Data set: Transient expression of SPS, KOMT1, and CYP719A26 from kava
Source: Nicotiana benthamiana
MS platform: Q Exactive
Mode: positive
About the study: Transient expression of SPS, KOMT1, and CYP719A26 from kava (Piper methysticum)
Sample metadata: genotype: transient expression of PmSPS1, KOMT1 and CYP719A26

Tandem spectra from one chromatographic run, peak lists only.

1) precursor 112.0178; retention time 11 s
strong (>30%): 89.002 98.007
medium (5-30%): 56.965 68.007 77.013 84.081 86.018 88.004
weak (<5%): 68.049

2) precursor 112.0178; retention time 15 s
strong (>30%): 89.002 98.007
medium (5-30%): 56.965 68.008 77.013 84.081 88.004
weak (<5%): 61.040 77.017 97.010 107.012

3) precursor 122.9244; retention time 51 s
strong (>30%): 56.965 70.013 79.018 88.023
weak (<5%): 61.007

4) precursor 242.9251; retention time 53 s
strong (>30%): 104.107 139.915 141.913
medium (5-30%): 106.950 196.877

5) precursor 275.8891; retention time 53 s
strong (>30%): 191.040 212.852
medium (5-30%): 139.915 174.896 178.008

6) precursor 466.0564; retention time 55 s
strong (>30%): 185.042 203.052 365.105
medium (5-30%): 123.941 381.079

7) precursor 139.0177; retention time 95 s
strong (>30%): 56.965 122.068
medium (5-30%): 97.991 111.044

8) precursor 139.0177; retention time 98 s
strong (>30%): 56.965
medium (5-30%): 97.991 111.044 122.068
weak (<5%): 116.002

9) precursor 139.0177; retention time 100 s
strong (>30%): 56.965
medium (5-30%): 97.991 111.044 122.068
weak (<5%): 94.065 116.002 121.065

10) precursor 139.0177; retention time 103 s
strong (>30%): 56.965
medium (5-30%): 97.991 111.044 122.068

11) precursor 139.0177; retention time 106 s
strong (>30%): 56.965
medium (5-30%): 97.991 111.044 122.068
weak (<5%): 95.049

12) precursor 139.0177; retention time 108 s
strong (>30%): 56.965
medium (5-30%): 97.991 111.044 122.068
